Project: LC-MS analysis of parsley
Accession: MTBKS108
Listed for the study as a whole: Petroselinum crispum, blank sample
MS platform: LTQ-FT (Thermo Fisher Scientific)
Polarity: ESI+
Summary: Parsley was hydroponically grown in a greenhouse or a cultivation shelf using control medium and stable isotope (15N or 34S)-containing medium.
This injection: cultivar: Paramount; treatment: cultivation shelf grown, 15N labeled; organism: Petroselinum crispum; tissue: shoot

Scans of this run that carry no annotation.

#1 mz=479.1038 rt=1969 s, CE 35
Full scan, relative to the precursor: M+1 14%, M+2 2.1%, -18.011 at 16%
461.1261/100.0;379.3351/43.2;317.1631/17.9;347.1384/15.5;331.1996/13.1;443.2245/13.1;335.3108/7.6;433.3689/7.6;231.0510/6.8;463.6516/6.2;299.1017/5.9;363.2249/5.6;180.9478/5.4;385.1059/5.1;435.1119/4.9;389.3032/4.4;311.0303/4.1

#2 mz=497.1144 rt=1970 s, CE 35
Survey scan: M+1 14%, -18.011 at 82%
479.2595/100.0;453.2094/28.7;411.2332/27.3;416.4466/20.2;383.2113/16.4;461.0349/16.2;397.7393/15.4;291.1570/14.7;409.2119/12.7;363.2383/12.6;476.0046/12.6;487.7586/11.3;362.2772/11.2;381.1793/10.0;343.1256/9.8;293.2957/9.1;420.4474/7.8;299.1709/6.5

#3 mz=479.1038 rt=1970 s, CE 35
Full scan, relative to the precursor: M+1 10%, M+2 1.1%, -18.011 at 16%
461.2779/100.0;347.2780/53.7;379.2183/48.6;349.0134/20.1;435.2617/17.3;345.2165/14.9;311.2531/11.7;433.1901/11.4;331.1202/10.5;406.2346/8.1;181.1556/7.7;247.1183/7.2;420.0446/6.8;317.1542/6.7;361.2424/5.6;424.0920/5.3;470.3490/4.7;243.1559/4.7

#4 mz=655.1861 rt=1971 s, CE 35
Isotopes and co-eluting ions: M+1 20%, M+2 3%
567.2643/100.0;493.0922/23.7;637.4944/21.2;619.1091/16.7;525.0937/15.3;363.1443/13.1;602.7946/12.0;304.3531/10.0;455.3693/9.6;501.1356/9.2;611.1825/8.7;346.1346/8.1;594.1719/8.0;450.3549/7.3;577.1572/6.9;508.7417/6.7;556.2222/6.6;593.3688/6.4

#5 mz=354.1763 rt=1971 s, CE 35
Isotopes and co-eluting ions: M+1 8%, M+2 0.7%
326.4025/100.0;336.2536/38.3;313.3420/29.7;141.9672/25.6;337.1959/10.4;345.2136/9.6;331.1048/6.4;347.1762/6.2;323.9600/5.7;145.1684/4.8

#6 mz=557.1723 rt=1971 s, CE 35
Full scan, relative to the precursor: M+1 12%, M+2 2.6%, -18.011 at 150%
538.8065/100.0;309.3779/79.8;539.4819/71.0;548.3499/56.9;521.2917/40.4;273.0820/40.2;394.0712/31.2;435.1392/30.3;480.1087/30.2;373.1300/30.1;290.0880/29.1;395.0834/25.4;388.7013/25.0;329.3960/20.4;512.1411/17.7;424.8898/16.4;206.9683/16.4;503.1320/16.4

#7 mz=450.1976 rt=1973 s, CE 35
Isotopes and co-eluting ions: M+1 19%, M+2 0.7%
217.0908/100.0;144.9749/88.5;234.9744/83.7;294.9860/48.1;300.9610/47.6;162.9173/41.2;252.8636/36.3;265.0498/32.5;258.8864/23.6;270.8929/23.4;432.9366/20.7;247.1074/17.1;204.9924/16.5;187.0135/13.2;252.2097/12.2;174.9107/11.9;318.1696/11.8;180.9109/11.6

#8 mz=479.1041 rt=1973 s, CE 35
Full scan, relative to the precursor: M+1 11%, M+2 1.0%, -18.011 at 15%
461.1310/100.0;347.1191/30.6;379.2498/28.7;349.2339/14.6;311.0838/13.9;331.1368/13.1;187.0475/9.5;443.2265/9.3;247.1632/8.8;435.3890/8.8;257.3123/8.2;433.1978/7.6;363.2759/7.2;214.9162/7.2;437.0960/6.7;335.2840/6.3;378.1300/5.9;317.1118/5.4

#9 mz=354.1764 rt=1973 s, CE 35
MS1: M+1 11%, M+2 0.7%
326.3268/100.0;336.1791/33.4;313.1670/16.3;140.9963/12.7;142.0323/8.7;323.7494/8.7;318.1142/6.6;337.2787/4.5

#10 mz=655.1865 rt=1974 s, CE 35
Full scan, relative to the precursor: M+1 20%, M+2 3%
567.2305/100.0;347.1483/23.6;363.1844/11.4;637.3646/11.2;482.3369/9.7;651.0821/8.8;636.4319/8.4;593.3071/6.9;525.0431/6.5;507.2275/5.4;555.3267/4.1;513.4631/4.1

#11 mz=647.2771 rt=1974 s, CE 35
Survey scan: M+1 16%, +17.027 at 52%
311.1569/100.0;485.3177/50.8;325.3066/37.9;629.6360/37.1;471.4370/36.9;628.3994/31.9;636.5938/31.2;431.3746/28.8;360.9081/27.9;627.1095/25.3;500.9053/25.1;543.3583/22.9;520.8686/20.9;443.4531/20.0;274.7650/18.1;422.8445/14.0;635.7339/14.0;320.9079/13.0

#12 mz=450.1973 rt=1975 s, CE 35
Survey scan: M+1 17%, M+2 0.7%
234.9915/100.0;145.0095/90.5;217.0480/75.9;300.9938/59.0;294.8972/55.0;252.8022/44.7;162.8943/36.5;432.8708/29.4;265.1200/28.2;204.9642/25.2;258.9344/17.1;175.0206/16.9;247.0033/16.4;187.0495/11.7;228.9918/11.0;252.1971/8.1;180.9692/7.1;318.1507/6.6

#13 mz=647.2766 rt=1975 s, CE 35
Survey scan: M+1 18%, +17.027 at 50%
311.1128/100.0;485.1904/64.0;629.1763/47.8;459.2920/45.5;567.3793/29.3;320.9012/26.5;431.3009/26.4;603.4150/24.8;345.3991/24.6;616.0915/24.3;570.8397/23.5;482.9839/21.4;381.2036/21.3;593.9840/20.4;479.3217/19.4;615.0097/16.3;471.5057/15.3;508.9973/14.3

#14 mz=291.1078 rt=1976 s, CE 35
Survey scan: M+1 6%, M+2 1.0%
273.0765/100.0;230.9684/27.5;272.1894/23.4;205.1099/22.8;169.0148/22.4;126.9537/18.1;126.0012/17.5;204.0788/15.2;168.0278/14.2;83.9054/13.7;245.0934/12.5;188.8026/8.3;255.2116/8.0;229.2645/6.6;213.0736/5.3;249.1704/4.7

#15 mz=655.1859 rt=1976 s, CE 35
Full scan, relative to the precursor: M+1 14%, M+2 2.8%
567.2798/100.0;525.1210/23.2;637.2591/14.9;595.2195/11.7;500.1179/10.8;493.1219/10.8;633.9383/10.5;611.3298/9.9;574.0550/8.7;363.3066/7.9;645.4453/6.1;565.1819/5.9;515.2249/5.6;382.4600/5.5;516.1047/5.4;451.3480/5.2;401.3441/4.7;475.2057/4.7

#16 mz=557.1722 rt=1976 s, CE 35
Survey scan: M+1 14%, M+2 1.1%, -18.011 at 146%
539.1339/100.0;521.4473/66.7;273.2120/64.4;426.9360/40.9;513.3088/37.1;451.2620/34.7;460.7883/33.4;291.0209/32.3;359.0775/31.3;345.3105/31.1;537.8419/29.7;364.3607/28.7;425.7818/28.4;386.1799/27.3;362.8021/25.1;503.0568/24.1;423.3595/23.7;297.2549/22.4

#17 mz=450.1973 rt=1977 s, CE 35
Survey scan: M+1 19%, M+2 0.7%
144.9411/100.0;235.1104/95.0;217.0968/92.2;300.9992/60.2;162.8257/47.7;252.8144/42.6;295.1642/41.9;258.9311/27.6;205.0204/25.2;270.8068/22.4;265.0549/21.8;433.0450/20.0;247.0147/18.8;228.9923/16.8;175.0659/16.5;318.1942/14.8;432.3200/10.0;300.3246/8.9

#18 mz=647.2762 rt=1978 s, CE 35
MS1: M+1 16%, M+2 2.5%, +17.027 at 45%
629.5318/100.0;471.2625/52.0;485.2417/50.8;517.3734/50.7;587.0596/35.9;311.1837/34.3;515.5846/26.0;606.9247/22.5;338.7686/20.3;499.2025/20.2;486.8749/17.7;637.9722/16.8;626.7554/16.7;599.4222/15.5;538.2631/13.1;415.1158/12.0;467.1862/12.0;611.4898/11.9

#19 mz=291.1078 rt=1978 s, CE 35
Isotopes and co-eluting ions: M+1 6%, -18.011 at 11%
273.1310/100.0;230.9174/39.1;126.9407/24.8;169.0291/22.1;245.0546/18.8;125.9838/18.7;83.9291/16.4;229.1112/15.6;205.1817/14.1;272.2627/13.2;84.9166/11.7;213.0612/10.7;247.1700/9.6;168.0201/9.4;204.1217/9.3;282.2152/8.4;263.2180/7.6;187.1878/7.2

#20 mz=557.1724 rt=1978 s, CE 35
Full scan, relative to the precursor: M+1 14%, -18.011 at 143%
539.3372/100.0;538.3013/33.5;540.4860/31.7;381.2252/28.9;309.2856/24.7;520.4969/24.1;475.4793/20.5;357.3873/19.8;501.7386/17.8;547.4812/17.8;452.9876/17.2;473.5773/15.5;406.9150/15.1;362.3526/13.8;353.3245/11.7;358.2780/11.7;476.4267/10.3;446.8387/10.3

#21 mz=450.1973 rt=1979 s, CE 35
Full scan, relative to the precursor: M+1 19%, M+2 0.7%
433.1508/100.0;146.1139/81.9;236.0203/70.8;144.9234/63.1;218.1216/56.5;217.0175/54.2;235.0294/51.7;415.3758/35.8;270.7949/35.7;252.7892/25.9;260.0135/23.4;319.2986/20.8;303.1642/19.5;433.8745/19.0;289.1366/16.8;163.0972/16.4;252.0637/13.6;296.2319/12.8

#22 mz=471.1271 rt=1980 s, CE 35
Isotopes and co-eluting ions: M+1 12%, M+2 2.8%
263.1725/100.0;349.1880/98.5;453.2261/54.3;339.0375/44.0;425.2767/40.5;426.2485/30.5;381.3671/13.4;331.2474/11.8;262.0683/9.9;410.8902/9.4;280.1610/9.0;177.1748/8.3;340.1075/7.5;371.3878/7.1;323.1102/6.7;443.4435/5.5;279.3203/5.5;409.2081/5.5

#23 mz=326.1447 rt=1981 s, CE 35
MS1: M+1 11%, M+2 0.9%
291.9912/100.0;290.9092/46.3;274.0826/13.8;232.0142/11.6;230.9297/9.5;249.0211/8.4;249.9359/6.9;270.2011/4.9;250.9402/4.7;298.2770/4.5

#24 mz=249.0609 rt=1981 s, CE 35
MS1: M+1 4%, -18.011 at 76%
231.0878/100.0;126.9333/36.5;172.9947/21.8;114.9065/7.4;212.9619/4.1

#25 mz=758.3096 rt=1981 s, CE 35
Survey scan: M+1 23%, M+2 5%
272.2345/100.0;740.1989/73.4;686.5107/68.4;271.2206/61.3;450.2755/54.4;727.0269/51.5;580.3500/44.3;593.2210/44.0;603.7731/34.4;596.0121/29.5;248.8453/29.4;530.3878/29.3;713.9504/27.0;737.3503/27.0;341.1242/27.0;676.3223/25.0;585.5888/22.2;273.2629/22.2

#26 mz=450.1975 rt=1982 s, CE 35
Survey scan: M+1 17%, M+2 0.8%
145.1434/100.0;433.0945/90.3;218.1561/85.4;235.0061/67.4;146.1221/67.1;235.9667/55.9;217.2048/50.0;162.8811/48.6;415.4229/48.0;253.7283/42.7;303.2912/35.6;301.1389/33.0;206.0336/27.8;302.0142/26.5;180.9976/22.5;296.1668/21.8;253.0266/21.8;294.8832/21.8

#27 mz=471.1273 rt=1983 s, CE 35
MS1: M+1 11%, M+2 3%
349.2259/100.0;263.2610/72.3;453.2875/59.6;339.1451/51.0;426.3016/32.3;425.4052/28.0;427.2931/23.2;452.2339/21.4;384.2950/16.2;414.3086/12.4;385.2435/11.8;409.4095/10.5;309.1440/10.1;373.7463/8.8;462.9900/8.4;390.3306/6.2;439.4090/6.2;367.4158/5.7

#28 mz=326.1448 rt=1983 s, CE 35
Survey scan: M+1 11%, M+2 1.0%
291.9733/100.0;291.0607/46.3;274.0631/17.5;232.0291/12.9;309.0469/9.8;230.9036/9.5;249.9518/7.4;248.9966/6.8;270.2648/6.0;272.9708/5.1

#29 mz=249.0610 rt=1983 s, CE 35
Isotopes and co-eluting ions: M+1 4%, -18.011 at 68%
230.9846/100.0;126.9575/34.4;173.0401/17.4;114.9750/5.7;144.9749/4.9;108.9661/4.5

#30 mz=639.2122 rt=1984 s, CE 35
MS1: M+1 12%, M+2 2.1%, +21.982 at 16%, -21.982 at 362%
477.1777/100.0;620.7338/85.9;331.2216/72.9;347.0624/52.6;329.0460/50.9;571.2135/32.3;621.8029/21.2;507.2712/20.0;573.5569/19.5;405.1122/18.6;551.0862/17.6;249.1254/15.8;563.2243/15.8;484.0433/15.7;486.1685/12.1;240.1974/11.2;510.4724/11.2;600.8574/10.3

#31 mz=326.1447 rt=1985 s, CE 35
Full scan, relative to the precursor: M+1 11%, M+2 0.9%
290.8823/100.0;230.9498/17.4;273.0362/14.5;249.0926/10.5

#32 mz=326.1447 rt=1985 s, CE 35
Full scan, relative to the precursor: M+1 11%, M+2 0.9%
292.0241/100.0;290.9070/51.3;232.0423/13.9;274.0880/13.9;230.9913/8.7;250.0461/8.4;248.9896/7.1;309.0814/6.7;273.1761/5.9;270.1777/5.0;251.0797/4.2

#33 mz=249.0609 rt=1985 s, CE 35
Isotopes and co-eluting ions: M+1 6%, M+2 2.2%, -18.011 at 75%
230.9766/100.0;126.8675/35.6;173.0019/34.8;230.2725/14.3;114.9305/9.0;213.0028/8.1;193.0966/5.1;203.1032/4.2;145.0166/4.0

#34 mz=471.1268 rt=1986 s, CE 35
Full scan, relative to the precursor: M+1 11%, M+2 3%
426.3578/100.0;349.1886/93.7;453.2412/92.6;339.1986/66.3;427.4149/45.2;309.1325/17.1;241.1379/15.4;341.2455/14.9;263.2758/14.7;287.1896/11.2;262.1824/9.5;321.6724/8.3;346.9090/7.7;323.3544/7.1;389.4700/7.1;396.9569/7.1;462.4829/7.1;255.1893/6.6

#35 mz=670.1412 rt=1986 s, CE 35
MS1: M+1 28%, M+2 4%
584.0679/100.0;610.1209/26.6;493.2372/17.2;574.0471/9.2;523.9726/7.9;609.4140/6.5;626.3148/4.7

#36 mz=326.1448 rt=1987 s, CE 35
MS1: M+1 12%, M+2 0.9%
290.9028/100.0;230.9621/18.4;273.0070/14.1;248.9980/12.1

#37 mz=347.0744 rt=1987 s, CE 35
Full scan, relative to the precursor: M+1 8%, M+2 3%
257.0350/100.0;303.0860/89.3;329.2019/83.5;328.3651/30.0;185.1019/29.3;225.0136/27.9;301.1437/18.5;245.0259/13.2;311.1031/12.2;316.1972/10.8;247.2260/9.0;183.1444/8.6;259.2621/8.1;283.1242/6.1;215.2336/5.9;266.0606/5.6;319.2134/5.6;323.0619/5.4

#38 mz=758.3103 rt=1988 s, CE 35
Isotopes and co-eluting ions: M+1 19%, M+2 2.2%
595.1722/100.0;721.3886/73.6;749.3932/61.4;271.0412/56.9;272.1161/56.8;671.8489/50.7;716.6147/50.0;610.0973/46.9;621.1987/46.7;604.5850/43.8;542.1771/43.5;229.9630/40.0;391.9072/37.5;479.2269/36.9;680.3149/33.5;515.8755/33.5;644.2662/30.7;698.4915/30.2

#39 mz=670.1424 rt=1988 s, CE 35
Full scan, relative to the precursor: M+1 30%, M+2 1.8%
583.9479/100.0;493.5092/24.2;610.0811/20.2;574.0601/9.8;523.9433/9.2;651.3738/7.6;452.7816/4.5;488.0329/4.3

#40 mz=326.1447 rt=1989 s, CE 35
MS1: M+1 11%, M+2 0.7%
290.8757/100.0;231.0576/17.5;273.0191/14.1;249.0939/10.1;269.2148/6.5

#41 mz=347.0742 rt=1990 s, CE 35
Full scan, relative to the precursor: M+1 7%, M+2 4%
257.0556/100.0;329.2611/71.7;303.0500/66.3;225.0792/36.5;328.0987/30.6;184.9344/25.9;317.0012/17.8;214.9891/10.1;247.1895/9.9;310.2443/9.7;287.2721/8.6;202.9949/6.8;300.6862/6.7;177.0025/6.6;301.2972/5.9;341.2893/5.3;258.1132/4.9;311.1372/4.6

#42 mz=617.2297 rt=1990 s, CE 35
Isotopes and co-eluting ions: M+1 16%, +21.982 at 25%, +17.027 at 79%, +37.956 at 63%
599.3547/100.0;455.3845/45.6;207.2119/38.5;598.1823/32.2;359.0635/31.7;401.2603/26.9;555.0079/23.6;243.1812/22.4;538.1888/22.3;485.3026/22.3;391.4279/21.1;605.2280/18.9;505.2913/18.7;454.2497/15.3;524.9312/13.1;419.3043/13.0;261.0195/12.9;305.3446/12.1

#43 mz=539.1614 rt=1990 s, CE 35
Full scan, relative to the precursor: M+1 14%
521.3046/100.0;291.1216/74.9;273.1245/41.3;453.4307/40.7;272.2065/36.3;503.4911/34.6;520.1260/32.0;495.2615/27.1;459.0294/27.0;392.1028/26.6;403.0954/22.8;477.1064/18.6;377.3096/16.1;493.3444/12.8;379.3279/10.2;433.1791/10.2;363.3887/10.2;530.1870/10.2

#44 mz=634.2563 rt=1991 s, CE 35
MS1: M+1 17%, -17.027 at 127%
616.3014/100.0;481.0936/49.5;418.1373/42.0;622.1423/41.9;615.5354/33.2;584.8588/30.0;543.7872/27.1;459.0390/27.0;452.0427/25.5;486.0392/22.5;388.3485/18.1;368.3099/16.6;560.6402/16.6;328.3168/15.6;289.2593/15.2;364.2031/13.6;436.1208/13.6;459.8726/13.6

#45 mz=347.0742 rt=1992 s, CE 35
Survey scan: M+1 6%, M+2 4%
329.2368/100.0;257.1301/79.7;225.1053/47.4;303.1480/35.8;185.0844/28.3;328.1981/20.6;301.2451/20.2;247.1052/13.7;296.2192/13.5;285.1348/12.0;167.1554/9.6;338.2328/9.4;337.1237/8.0;259.2230/7.9;311.1942/7.8;235.9963/6.7;203.1018/6.3;271.0809/5.6

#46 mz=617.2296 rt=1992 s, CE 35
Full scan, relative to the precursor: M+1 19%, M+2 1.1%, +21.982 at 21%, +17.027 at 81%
599.2244/100.0;207.1678/17.6;573.2861/14.2;477.3352/14.2;563.3463/11.4;325.3108/11.3;535.2768/10.3;323.2859/7.8;602.0921/6.9;339.0468/6.1;364.2257/5.4;224.9680/5.4;596.8203/5.0;466.1993/4.9;609.1859/4.9;383.1132/4.9;537.3121/4.5;441.5339/4.4

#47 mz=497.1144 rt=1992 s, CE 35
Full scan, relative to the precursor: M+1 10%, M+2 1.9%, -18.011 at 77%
479.1729/100.0;421.1009/41.9;461.3190/18.5;475.3696/14.6;436.2576/13.5;214.2126/10.2;418.8299/9.1;379.3016/9.0;363.4219/8.9;453.2207/8.9;451.4701/8.3;487.1170/8.3;424.7147/8.3;334.3769/8.3;422.9156/7.9;348.2748/7.7;411.1815/7.7;339.1537/7.1

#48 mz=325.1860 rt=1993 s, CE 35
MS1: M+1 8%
268.1247/100.0;269.1501/26.1

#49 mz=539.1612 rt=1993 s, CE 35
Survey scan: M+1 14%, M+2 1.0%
521.1677/100.0;363.3380/45.7;289.2784/29.2;498.0273/29.2;527.3721/29.2;316.1351/28.4;473.0046/24.0;509.4878/23.9;377.2521/22.9;503.5120/21.3;272.3387/21.1;423.0497/21.1;342.1614/17.4;391.3636/15.7;477.0665/15.6;272.9962/13.7;479.2983/12.8;519.2347/12.3

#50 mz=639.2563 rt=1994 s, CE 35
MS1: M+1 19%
206.9376/100.0;189.0158/48.5;621.1588/9.9;477.2054/9.7;329.3097/6.1;591.9323/5.7;509.3481/4.1

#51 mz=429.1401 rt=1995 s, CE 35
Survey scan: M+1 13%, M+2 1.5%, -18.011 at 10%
411.1366/100.0;375.1973/16.8;307.1403/13.9;393.1629/12.2;420.2468/9.7;289.1284/9.1;267.0879/8.0;216.1404/6.7;265.1306/4.4

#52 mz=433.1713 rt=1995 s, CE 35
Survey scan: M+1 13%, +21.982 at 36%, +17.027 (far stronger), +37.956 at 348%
415.2024/100.0;389.3463/26.8;271.0961/25.2;351.1794/20.8;414.1844/14.9;427.3724/14.9;387.3075/13.7;370.1106/12.4;250.9713/11.1;327.7101/10.7;345.3649/10.6;273.3093/8.6;174.2225/7.7;217.0246/7.3;149.8379/6.8;173.1362/6.8;303.0366/6.8;354.7672/6.4

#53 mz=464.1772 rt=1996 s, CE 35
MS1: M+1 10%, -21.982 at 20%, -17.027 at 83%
333.3098/100.0;446.1052/16.1;334.2246/7.3;441.8456/4.5;452.2150/4.3;447.4813/4.0

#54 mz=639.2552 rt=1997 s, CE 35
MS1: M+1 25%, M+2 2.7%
206.9749/100.0;189.0425/48.7;621.4802/4.3

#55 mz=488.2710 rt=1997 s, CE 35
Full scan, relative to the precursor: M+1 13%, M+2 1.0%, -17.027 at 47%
148.9274/100.0;356.1834/47.2;355.0717/17.4;412.0527/16.5;443.2719/10.1;350.2111/7.4;241.0442/6.6;339.3768/6.1;451.9819/5.7;220.2562/5.3;470.1201/5.3;266.1483/4.5;291.1967/4.4;471.3532/4.4

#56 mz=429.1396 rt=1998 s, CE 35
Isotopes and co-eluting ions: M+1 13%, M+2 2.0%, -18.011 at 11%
411.2166/100.0;393.2047/13.8;289.2066/9.2;267.1915/8.5;215.1882/7.6;307.1718/6.8;375.1228/6.5;419.9940/4.2;249.0764/4.2;216.2294/4.2

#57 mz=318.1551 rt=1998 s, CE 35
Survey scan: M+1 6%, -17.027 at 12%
300.8961/100.0;265.0124/97.7;204.8969/64.6;247.1273/50.6;229.0710/26.1;187.0508/16.0;309.1849/6.9;180.0680/5.9;271.2463/4.6

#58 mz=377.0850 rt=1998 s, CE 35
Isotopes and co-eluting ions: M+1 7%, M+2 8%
333.2050/100.0;359.2313/7.0

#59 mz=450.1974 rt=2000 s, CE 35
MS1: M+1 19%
235.0034/100.0;217.1231/91.1;144.9953/65.2;300.9344/64.5;162.9412/39.9;295.0106/36.0;252.8244/33.6;258.8335/27.5;265.0644/26.2;204.9426/24.7;432.3644/22.0;288.2417/21.5;247.0858/15.9;287.1552/13.1;433.0286/10.2;175.0370/10.2;229.1472/10.0;252.2025/8.4

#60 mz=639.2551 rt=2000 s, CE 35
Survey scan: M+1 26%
207.0719/100.0;188.9879/57.5;621.3395/5.2;591.3522/4.9;477.2432/4.2
